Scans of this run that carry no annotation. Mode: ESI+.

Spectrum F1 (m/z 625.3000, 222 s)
Strong (over 30%):
622.0310, 623.0350
Medium (10 to 30%):
118.0763, 200.0338, 302.2080, 334.6585, 444.1282, 475.7246, 546.9334, 576.1732

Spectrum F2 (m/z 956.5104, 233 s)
Strong (over 30%):
371.1892, 372.1941, 581.3337
Medium (10 to 30%):
120.0806, 586.3183, 644.4991, 718.7560, 867.4994, 954.3542, 956.5046

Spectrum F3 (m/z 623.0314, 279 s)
Strong (over 30%):
167.0408, 169.1308, 226.1120, 275.2498, 303.1361, 347.8586, 365.1252, 462.5073, 623.0311, 623.0386

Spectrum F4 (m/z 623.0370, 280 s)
Strong (over 30%):
169.1051, 197.0983, 247.0847, 394.0497, 476.0020, 481.0155, 540.0215, 540.0546, 570.2956, 623.0302

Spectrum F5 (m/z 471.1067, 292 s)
Strong (over 30%):
247.0481
Medium (10 to 30%):
106.0362, 179.0570, 207.1124, 223.0944, 248.1011, 270.9238, 295.1568, 303.9397, 365.1102

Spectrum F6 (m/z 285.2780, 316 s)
Strong (over 30%):
159.0679, 186.0882, 270.1841
Medium (10 to 30%):
116.0503, 158.0634, 166.9843, 172.0769, 177.0420, 184.0821, 185.0855

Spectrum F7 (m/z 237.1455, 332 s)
Strong (over 30%):
180.0673, 193.0777, 194.0845
Medium (10 to 30%):
107.0914, 166.0652, 168.0729, 179.0625, 195.0869, 207.0581, 226.0793

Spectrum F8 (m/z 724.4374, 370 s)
Strong (over 30%):
437.1943, 438.2018
Medium (10 to 30%):
170.9577, 439.1999, 453.1610, 456.1796, 609.0532
Weak (up to 10%):
103.0544, 321.0923, 421.3897

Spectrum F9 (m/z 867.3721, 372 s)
Strong (over 30%):
453.1665
Medium (10 to 30%):
277.1957, 438.1162, 454.1638, 455.1719, 478.8945, 509.5185, 546.9517, 695.0376, 806.9340

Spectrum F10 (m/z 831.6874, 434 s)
Strong (over 30%):
184.0732
Medium (10 to 30%):
125.1295, 185.0754, 186.0803, 363.1798, 489.3478, 652.1927, 653.6708, 689.6825, 732.1624

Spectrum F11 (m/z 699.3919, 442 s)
Strong (over 30%):
699.4005
Medium (10 to 30%):
86.0990, 184.0727, 198.9024, 305.1678, 315.1019, 349.2579, 427.3451, 503.2405, 603.1146

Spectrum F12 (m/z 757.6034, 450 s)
Strong (over 30%):
184.0733, 185.0754, 390.2973, 391.3003
Medium (10 to 30%):
183.9929, 279.1954, 371.2183, 388.2946, 392.3005, 455.3118

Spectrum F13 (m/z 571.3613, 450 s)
Strong (over 30%):
149.0244, 301.1395
Medium (10 to 30%):
205.0876, 206.0869, 279.1611, 293.1733, 293.2144, 302.1452
Weak (up to 10%):
315.1765, 465.5525

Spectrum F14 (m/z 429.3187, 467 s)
Strong (over 30%):
324.3249, 429.3183
Medium (10 to 30%):
86.1007, 95.0848, 109.1018, 158.0975, 205.9781, 214.1220, 236.8474, 240.9428

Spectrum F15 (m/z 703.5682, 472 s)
Strong (over 30%):
184.0721
Medium (10 to 30%):
89.0638, 98.9849, 133.0851, 185.0714, 350.2698, 393.2569, 425.2914, 605.5436, 703.5739

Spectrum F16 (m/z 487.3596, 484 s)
Strong (over 30%):
487.3609
Medium (10 to 30%):
150.0961, 207.1295, 249.0287, 266.8105, 287.2602, 303.1881, 366.2961, 484.5267, 485.3234

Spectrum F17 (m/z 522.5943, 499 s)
Strong (over 30%):
522.5953
Medium (10 to 30%):
153.1235, 184.0722, 195.1661, 264.2704, 269.0423, 291.2288, 336.1215, 409.2986, 412.7805

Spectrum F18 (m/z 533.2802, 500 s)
Strong (over 30%):
533.2789
Medium (10 to 30%):
99.0841, 137.0590, 147.0795, 151.1524, 184.9727, 217.0553, 257.8223, 297.0586, 531.3854

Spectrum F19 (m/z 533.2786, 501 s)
Strong (over 30%):
533.2814
Medium (10 to 30%):
193.2000, 247.1570, 265.1254, 301.1881, 351.2488, 357.1258, 455.2740, 457.3539, 531.4015

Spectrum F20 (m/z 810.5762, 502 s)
Strong (over 30%):
184.0729
Medium (10 to 30%):
117.0894, 158.0830, 195.0020, 265.2420, 421.2777, 434.3019, 457.3503, 499.3187, 551.4996

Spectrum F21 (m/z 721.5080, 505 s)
Strong (over 30%):
184.0732, 721.5108
Medium (10 to 30%):
168.9395, 363.0465, 373.2370, 378.3233, 378.3968, 542.4885, 577.5071, 578.5256

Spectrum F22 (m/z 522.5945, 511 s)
Strong (over 30%):
522.5970
Medium (10 to 30%):
139.1191, 184.0707, 314.9183, 383.3553
Weak (up to 10%):
95.0809, 161.0907, 212.0502, 270.3119, 282.2888

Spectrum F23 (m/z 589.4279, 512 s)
Strong (over 30%):
589.4266
Medium (10 to 30%):
175.0683, 222.8744, 239.0887, 240.0948, 299.2617, 303.2237, 305.2416, 308.2480, 317.8384

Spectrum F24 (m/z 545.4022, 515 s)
Strong (over 30%):
545.4009
Medium (10 to 30%):
125.0915, 151.0107, 153.0646, 177.1310, 215.0480, 225.0969, 289.2276, 337.2085, 441.3089

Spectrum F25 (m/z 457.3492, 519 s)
Strong (over 30%):
457.3502
Medium (10 to 30%):
207.2096
Weak (up to 10%):
109.0997, 127.0937, 164.1147, 184.0574, 275.2466, 391.2254, 400.1615, 409.3150

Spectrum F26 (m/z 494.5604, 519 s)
Strong (over 30%):
494.5638
Medium (10 to 30%):
83.0879, 89.0622, 97.0997, 157.0920, 164.0791, 184.0753, 220.8761, 242.2479, 394.2745

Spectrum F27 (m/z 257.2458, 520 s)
Strong (over 30%):
175.0623, 188.0676
Medium (10 to 30%):
115.0525, 133.0496, 141.0436, 146.0588, 147.0670, 154.9938, 174.0551, 189.0856

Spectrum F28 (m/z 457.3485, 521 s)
Strong (over 30%):
457.3525
Medium (10 to 30%):
101.0586, 103.0567, 121.0999, 133.1313, 179.0835, 205.1346, 264.2613, 349.2948, 455.4128

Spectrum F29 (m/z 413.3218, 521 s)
Strong (over 30%):
413.3238
Medium (10 to 30%):
84.0783, 111.1167, 114.0971, 147.0023, 165.1093, 169.0429, 189.0309, 264.2742, 411.4652

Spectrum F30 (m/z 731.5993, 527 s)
Strong (over 30%):
184.0723
Medium (10 to 30%):
591.5388
Weak (up to 10%):
86.0991, 109.1057, 186.0695, 209.2227, 335.2505, 339.2697, 589.5565, 592.5584

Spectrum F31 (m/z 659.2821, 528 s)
Strong (over 30%):
659.2887
Medium (10 to 30%):
259.9459, 264.2722, 265.1669, 293.1487, 363.2931, 381.1901, 485.1526, 502.4969, 520.5164

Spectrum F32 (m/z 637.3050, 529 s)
Strong (over 30%):
525.1788, 581.2437, 637.2994
Medium (10 to 30%):
337.0224, 393.0857, 469.1118, 526.1814, 581.3207, 582.2482
Weak (up to 10%):
583.2455

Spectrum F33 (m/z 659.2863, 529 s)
Strong (over 30%):
659.2859
Medium (10 to 30%):
123.1141, 181.0253, 319.2688, 333.2307, 360.2269, 364.3584, 487.1398, 520.4994, 521.5042

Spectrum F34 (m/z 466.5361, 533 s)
Strong (over 30%):
466.5356
Medium (10 to 30%):
111.0810, 147.1179, 184.0694, 236.9728, 242.2743, 301.1389, 343.8660, 349.3318, 375.3484

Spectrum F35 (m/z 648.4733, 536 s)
Strong (over 30%):
158.9636, 231.1404, 265.2704, 304.1927, 363.2381, 381.2736, 385.2410, 387.2411, 450.8559, 648.4689

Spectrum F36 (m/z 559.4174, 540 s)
Strong (over 30%):
559.4180
Medium (10 to 30%):
93.8735, 178.9958, 319.1266, 397.3710, 517.3141
Weak (up to 10%):
184.0709, 299.0833, 330.3126, 370.3475

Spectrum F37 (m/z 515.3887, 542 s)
Strong (over 30%):
515.3915
Medium (10 to 30%):
172.1219, 189.1183
Weak (up to 10%):
110.1090, 164.0841, 237.1779, 270.9368, 303.2156, 340.1826, 367.9260

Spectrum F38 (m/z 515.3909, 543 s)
Strong (over 30%):
515.3900
Medium (10 to 30%):
120.0850, 151.1525, 257.2493, 264.0289
Weak (up to 10%):
173.1590, 201.0866, 205.1433, 499.2202, 499.8600

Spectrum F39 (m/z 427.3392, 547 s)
Strong (over 30%):
324.3266, 427.3380
Medium (10 to 30%):
79.0547, 81.0674, 107.0827, 109.1000, 130.0780, 179.0756, 187.1581, 311.2887

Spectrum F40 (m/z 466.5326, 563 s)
Strong (over 30%):
466.5323
Medium (10 to 30%):
107.0827, 130.0690, 182.0109, 213.0357, 226.2197, 240.2862, 332.2374, 449.2871, 452.2962

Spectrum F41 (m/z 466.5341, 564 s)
Strong (over 30%):
466.5370
Weak (up to 10%):
107.0664, 107.0870, 121.1176, 124.0867, 170.1590, 190.0411, 240.2803, 298.3486, 463.3464

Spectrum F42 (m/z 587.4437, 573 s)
Strong (over 30%):
587.4469
Medium (10 to 30%):
212.0758, 217.0840, 288.2035, 318.7885, 399.3734, 417.2543, 504.8972, 544.1414, 584.4744

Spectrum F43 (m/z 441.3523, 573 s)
Strong (over 30%):
441.3585
Medium (10 to 30%):
81.0653, 83.0877, 95.0835, 111.1200, 141.0621, 249.1661, 326.3027, 327.3103, 438.5089

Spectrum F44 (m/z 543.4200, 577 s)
Strong (over 30%):
543.4255
Medium (10 to 30%):
95.0907, 115.0780, 266.2750, 334.3202, 339.1971, 342.1727, 377.2611, 439.3777, 499.3441

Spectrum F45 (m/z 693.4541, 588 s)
Strong (over 30%):
693.4520
Medium (10 to 30%):
184.0723, 211.0911, 225.0938, 311.3024, 393.3156, 437.2085, 505.3491, 549.4919, 691.4951

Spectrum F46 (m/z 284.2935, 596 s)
Strong (over 30%):
186.0543, 188.0777, 284.2973
Medium (10 to 30%):
128.1582, 147.0681, 174.0520, 175.0619, 183.0637, 187.0615, 202.0905

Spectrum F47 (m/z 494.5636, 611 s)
Strong (over 30%):
494.5656
Weak (up to 10%):
109.1066, 185.1239, 221.1832, 270.2369, 270.3163, 280.1986, 326.3575, 340.1530, 363.2927

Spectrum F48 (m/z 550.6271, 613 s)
Strong (over 30%):
550.6290
Medium (10 to 30%):
102.0743, 123.1141, 126.1029, 166.0982, 172.1637, 189.0829, 373.9751, 387.3310, 546.3569

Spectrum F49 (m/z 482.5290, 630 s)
Strong (over 30%):
482.5290
Medium (10 to 30%):
254.2831, 258.2746, 286.3113, 464.5116, 480.5504
Weak (up to 10%):
56.8954, 189.1292, 282.3160, 465.5284

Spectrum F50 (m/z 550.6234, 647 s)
Strong (over 30%):
264.2674, 508.5496, 550.6262
Medium (10 to 30%):
118.9761, 159.1184, 250.2482, 252.2647, 265.2792, 509.5437, 534.5173

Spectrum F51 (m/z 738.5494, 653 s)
Strong (over 30%):
184.0721, 738.5484
Medium (10 to 30%):
184.0975, 185.0770, 214.1016, 266.2425, 304.0504, 455.2642, 521.2781, 575.4388

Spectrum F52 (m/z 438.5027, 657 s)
Strong (over 30%):
438.5021
Medium (10 to 30%):
85.1004, 97.0626, 98.9834, 105.0358, 123.1165, 189.0121, 200.1436, 246.2483, 391.2637

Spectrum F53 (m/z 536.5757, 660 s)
Strong (over 30%):
536.5793
Medium (10 to 30%):
83.0877, 103.0343, 135.1225, 166.1272, 282.3119, 282.3420, 284.2947, 315.1296, 359.1481

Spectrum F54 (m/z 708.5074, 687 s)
Strong (over 30%):
495.2621, 496.2690, 551.3247, 607.3874, 608.3942, 663.4544, 664.4519
Medium (10 to 30%):
551.4157, 552.3222, 665.4376

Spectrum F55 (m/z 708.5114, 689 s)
Strong (over 30%):
495.2646, 551.3292, 607.3896, 608.3950, 663.4531
Medium (10 to 30%):
496.2634, 552.3381, 609.3798, 664.4558, 706.4704

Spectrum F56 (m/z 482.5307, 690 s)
Strong (over 30%):
482.5314
Medium (10 to 30%):
106.0714, 226.2589, 230.2636, 254.2854, 258.2833, 282.3171, 283.3183, 464.5155, 480.5549

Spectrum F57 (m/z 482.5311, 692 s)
Strong (over 30%):
482.5318
Medium (10 to 30%):
226.2580, 464.5211, 465.5300, 480.5501
Weak (up to 10%):
228.2384, 254.2847, 269.0338, 283.1324, 283.3230

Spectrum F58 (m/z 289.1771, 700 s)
Strong (over 30%):
147.0683, 175.0628, 176.0654, 188.0671
Medium (10 to 30%):
124.0840, 148.0873, 165.1108, 187.0569, 189.0714, 264.1032

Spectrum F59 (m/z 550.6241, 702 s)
Strong (over 30%):
550.6235
Medium (10 to 30%):
119.0478
Weak (up to 10%):
114.1096, 139.1423, 163.0415, 165.1166, 319.2216, 338.3402, 544.8604, 548.3856

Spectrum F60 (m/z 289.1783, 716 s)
Strong (over 30%):
175.0627
Medium (10 to 30%):
84.0437, 146.0565, 147.0666, 176.0694, 188.0688, 189.0873, 216.1221, 230.1110, 241.1805

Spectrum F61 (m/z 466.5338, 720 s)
Strong (over 30%):
466.5335
Weak (up to 10%):
85.1002, 130.0983, 163.1483, 180.1409, 184.0733, 233.0114, 242.2880, 285.2990, 296.2980

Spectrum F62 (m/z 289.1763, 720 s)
Strong (over 30%):
147.0681, 175.0615, 176.0672, 188.0708
Medium (10 to 30%):
81.0690, 84.0472, 124.0867, 134.0939, 172.0722, 186.0510

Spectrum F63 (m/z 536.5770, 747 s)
Strong (over 30%):
536.5757
Medium (10 to 30%):
284.2947
Weak (up to 10%):
88.0763, 101.0687, 114.1396, 124.0879, 267.1418, 282.3041, 297.2402, 371.1666

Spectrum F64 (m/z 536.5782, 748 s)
Strong (over 30%):
536.5755
Medium (10 to 30%):
89.0586, 101.0740, 113.8554, 166.9948, 284.2949, 289.0861, 329.1832, 348.7198, 463.4276

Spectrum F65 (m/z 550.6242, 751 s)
Strong (over 30%):
550.6270
Medium (10 to 30%):
90.9743, 102.1302, 109.0994, 148.0884, 185.0722, 210.9107, 280.2612, 301.1278, 338.2157

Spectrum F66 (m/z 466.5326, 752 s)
Strong (over 30%):
466.5319
Weak (up to 10%):
112.1242, 122.1099, 124.0894, 163.1478, 254.2333, 301.2551, 329.2282, 400.8081, 464.3334

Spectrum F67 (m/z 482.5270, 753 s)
Strong (over 30%):
480.5473, 482.5271
Medium (10 to 30%):
254.2816, 464.5107
Weak (up to 10%):
93.0715, 255.2928, 258.2816, 375.3734, 465.5255, 480.5098

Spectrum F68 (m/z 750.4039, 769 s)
Strong (over 30%):
709.3785, 710.3865, 711.3754
Medium (10 to 30%):
310.2052, 341.0441, 494.9377, 712.3802
Weak (up to 10%):
317.1263, 587.5496, 605.5562

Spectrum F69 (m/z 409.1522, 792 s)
Strong (over 30%):
268.0621, 270.0586
Medium (10 to 30%):
133.9582, 204.0171, 227.0338, 229.0158, 231.0116, 251.0404, 309.0897, 310.0774

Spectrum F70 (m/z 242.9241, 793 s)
Strong (over 30%):
74.0953, 108.0804, 124.0865, 146.0708, 148.0856, 162.1038, 185.1328, 185.2076, 186.2193, 202.1078

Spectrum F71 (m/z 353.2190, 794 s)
Strong (over 30%):
213.1132, 230.1387
Medium (10 to 30%):
124.0856, 148.0847, 184.0652, 209.9999, 231.1187, 254.1380, 270.0595, 351.3401

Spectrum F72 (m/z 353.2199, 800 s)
Strong (over 30%):
148.0865, 230.1390
Medium (10 to 30%):
124.0852, 149.0893, 189.1134, 231.1338
Weak (up to 10%):
55.9161, 196.0949, 257.1511, 267.8896

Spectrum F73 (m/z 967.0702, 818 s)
Strong (over 30%):
922.0147, 923.0190
Medium (10 to 30%):
209.0477, 211.9663, 341.9410, 694.8593, 782.1523, 833.8226, 924.0121, 946.5190

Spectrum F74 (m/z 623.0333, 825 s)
Strong (over 30%):
393.9645, 448.7098, 450.7416, 455.9831, 479.6689, 521.6912, 539.9979, 582.1570, 597.5812, 623.0344

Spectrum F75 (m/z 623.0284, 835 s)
Strong (over 30%):
388.0002, 391.9806, 475.9931, 486.8090, 494.0370, 528.3501, 540.0046, 623.0295
Medium (10 to 30%):
212.9834, 558.0279

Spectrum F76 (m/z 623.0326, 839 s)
Strong (over 30%):
79.0168, 136.0646, 355.3949, 393.9701, 413.9706, 475.9948, 491.7769, 539.9991, 561.7963, 623.0323

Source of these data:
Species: Pseudomonas aeruginosa
MS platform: maXis
Treatment: bicarbonate
Strain: PACF09
Study: Bicarbonate and Pseudomonas 3D
Accession: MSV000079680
